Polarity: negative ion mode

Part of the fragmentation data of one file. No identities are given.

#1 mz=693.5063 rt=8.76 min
(202.0788, 24);
(693.5059, 100)

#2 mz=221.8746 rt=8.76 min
(61.9884, 100);
(159.8867, 85);
(202.0788, 14)

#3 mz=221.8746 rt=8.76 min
(61.9884, 100);
(159.8869, 90);
(202.0788, 14)

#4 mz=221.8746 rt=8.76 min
(61.9885, 100);
(159.8871, 93);
(202.0788, 10);
(221.8748, 8)

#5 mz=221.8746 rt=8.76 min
(61.9885, 100);
(159.8870, 85);
(202.0788, 8);
(221.8745, 6)

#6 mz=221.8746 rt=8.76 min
(61.9885, 100);
(159.8869, 82);
(202.0788, 17)

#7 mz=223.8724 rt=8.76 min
(61.9884, 45);
(161.8846, 100);
(202.0788, 9);
(223.8723, 39)

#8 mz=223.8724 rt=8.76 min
(61.9884, 47);
(161.8844, 100);
(202.0788, 14);
(223.8722, 33)

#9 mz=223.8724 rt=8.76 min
(61.9884, 45);
(161.8845, 100);
(202.0788, 9);
(223.8722, 35)

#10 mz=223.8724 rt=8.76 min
(61.9885, 46);
(161.8847, 100);
(202.0788, 13);
(223.8726, 35)

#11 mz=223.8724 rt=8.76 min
(61.9884, 49);
(161.8846, 100);
(223.8723, 33)

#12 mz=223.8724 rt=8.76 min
(61.9884, 47);
(161.8845, 100);
(223.8723, 38)

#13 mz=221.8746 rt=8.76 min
(61.9884, 46);
(159.8868, 100);
(202.0788, 10);
(221.8746, 32)

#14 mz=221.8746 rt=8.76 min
(61.9884, 44);
(159.8868, 100);
(202.0788, 13);
(221.8746, 33)

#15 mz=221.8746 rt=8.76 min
(61.9884, 46);
(159.8869, 100);
(202.0788, 10);
(221.8747, 37)

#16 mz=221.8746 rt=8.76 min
(61.9884, 44);
(159.8868, 100);
(202.0788, 8);
(221.8747, 33)

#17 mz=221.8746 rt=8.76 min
(61.9884, 47);
(159.8867, 100);
(202.0788, 10);
(221.8745, 33)

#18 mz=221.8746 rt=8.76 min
(61.9884, 44);
(159.8868, 100);
(221.8746, 38)

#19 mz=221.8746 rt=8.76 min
(61.9884, 47);
(159.8869, 100);
(221.8748, 35)

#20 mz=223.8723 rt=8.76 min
(61.9884, 100);
(161.8845, 87);
(202.0788, 13)

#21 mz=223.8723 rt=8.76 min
(61.9885, 49);
(161.8846, 100);
(223.8725, 35)

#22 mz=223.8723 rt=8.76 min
(61.9884, 49);
(161.8845, 100);
(223.8724, 35)

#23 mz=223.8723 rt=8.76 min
(61.9883, 48);
(161.8843, 100);
(223.8721, 39)

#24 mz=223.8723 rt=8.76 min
(61.9884, 46);
(161.8845, 100);
(223.8723, 37)

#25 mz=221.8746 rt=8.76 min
(61.9884, 47);
(159.8868, 100);
(221.8746, 36)

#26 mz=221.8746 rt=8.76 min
(61.9885, 45);
(159.8870, 100);
(221.8748, 38)

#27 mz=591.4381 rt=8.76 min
(591.4382, 100)

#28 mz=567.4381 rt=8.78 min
(115.9208, 15);
(120.0316, 7);
(145.9630, 20);
(186.9057, 21);
(188.9040, 9);
(202.0788, 100);
(203.0821, 18);
(221.8746, 15);
(223.8723, 11);
(243.8993, 64);
(245.8948, 24);
(248.8936, 33);
(250.8916, 14);
(567.4380, 12)

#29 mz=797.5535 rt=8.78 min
(202.0788, 11);
(797.5538, 100)

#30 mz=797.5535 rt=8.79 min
(202.0788, 12);
(797.5540, 100)
